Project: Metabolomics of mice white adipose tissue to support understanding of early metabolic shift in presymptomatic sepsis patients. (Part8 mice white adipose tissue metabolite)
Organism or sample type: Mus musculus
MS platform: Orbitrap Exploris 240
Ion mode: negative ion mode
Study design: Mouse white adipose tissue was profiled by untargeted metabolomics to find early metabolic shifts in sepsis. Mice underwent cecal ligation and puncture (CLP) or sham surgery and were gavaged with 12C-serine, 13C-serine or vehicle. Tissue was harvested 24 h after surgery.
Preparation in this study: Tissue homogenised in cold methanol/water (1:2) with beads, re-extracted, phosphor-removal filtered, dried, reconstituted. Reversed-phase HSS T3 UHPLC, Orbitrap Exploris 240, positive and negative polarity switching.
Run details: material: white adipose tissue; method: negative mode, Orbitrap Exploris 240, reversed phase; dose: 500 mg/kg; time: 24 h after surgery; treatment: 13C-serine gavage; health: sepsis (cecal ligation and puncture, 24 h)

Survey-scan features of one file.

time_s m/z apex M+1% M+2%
418 316.188 5.0e4 - -
418 225.161 3.2e4 - -
418 605.331 1.6e5 39 -
418 514.325 7.3e4 - -
418 243.026 4.8e4 - -
418 372.214 4.5e4 - -
418 497.335 3.9e4 - -
418 565.322 3.9e4 - -
418 487.306 3.7e4 - -
419 763.940 1.2e5 101 -
419 344.219 5.8e4 - -
419 364.188 4.7e4 - -
419 527.270 4.5e4 - -
420 197.963 1.0e5 - -
420 280.952 7.4e4 - -
420 457.236 4.1e4 - -
420 394.181 1.3e5 - -
420 752.335 1.2e5 66 -
420 127.076 1.0e5 - -
420 196.025 7.2e4 - -
420 318.192 6.8e4 - -
420 103.040 6.5e4 - -
421 415.235 1.2e5 - -
421 199.043 9.8e4 - -
421 642.384 9.5e4 - -
421 429.272 5.9e4 - -
421 163.040 4.2e4 - -
421 318.004 3.9e4 - -
421 111.082 3.9e4 - -
421 189.077 3.3e4 - -
422 180.989 1.7e5 - -
422 443.288 1.5e5 - -
422 859.977 8.6e4 103 -
422 557.282 6.3e4 - -
422 137.024 5.7e4 - -
422 101.981 5.3e4 - -
422 146.935 3.1e4 - -
422 261.134 6.0e4 - -
422 102.934 5.0e4 - -
423 374.212 1.5e5 - -
423 759.369 1.0e5 47 -
423 488.205 6.8e4 - -
423 334.036 6.2e4 - -
423 241.054 5.6e4 - -
423 387.941 4.3e4 - -
424 713.385 1.0e5 - -
424 225.008 1.0e5 - -
424 376.224 9.4e4 - -
424 157.087 9.1e4 - -
424 201.113 6.2e4 - -
424 217.108 9.4e4 - -
424 182.989 7.9e4 - -
424 364.188 7.7e4 - -
424 487.306 7.1e4 - -
424 514.325 6.7e4 - -
424 497.335 5.7e4 - -
424 565.322 3.4e4 - -
424 241.108 3.3e4 - -
425 285.080 6.6e4 - -
426 368.161 1.8e5 - -
426 255.087 8.9e4 - -
426 348.193 6.7e4 - -
426 836.912 4.1e4 - -
426 175.098 4.0e4 - -
426 230.986 1.3e5 - -
426 257.103 4.5e4 - -
427 818.938 6.0e4 - -
428 200.129 5.2e4 - -
428 797.410 4.5e4 - -
428 754.416 3.8e4 - -
428 483.238 3.2e4 - -
428 843.903 1.9e5 94 -
428 443.288 9.4e4 - -
428 253.145 8.3e4 - -
428 561.254 4.2e4 - -
429 433.246 8.9e4 - -
429 243.124 7.0e4 - -
429 102.934 5.0e4 - -
429 213.015 4.7e4 - -
429 516.283 3.3e4 - -
430 498.330 1.2e5 - -
430 504.233 1.0e5 - -
430 356.255 1.4e5 20 -
430 343.140 8.0e4 - -
430 470.249 4.2e4 - -
430 297.135 3.5e4 - -
430 229.108 3.5e4 - -
431 376.224 1.0e5 - -
431 195.103 9.1e4 - -
431 398.190 8.4e4 - -
431 832.427 7.6e4 - -
431 174.926 3.1e4 - -
432 151.113 6.1e4 - -
432 219.066 3.5e4 - -
432 127.942 3.0e4 - -
432 102.934 5.1e4 - -
432 245.103 3.1e4 - -
432 231.124 3.0e4 - -
433 173.082 1.3e5 - -
433 394.902 7.8e4 35 -
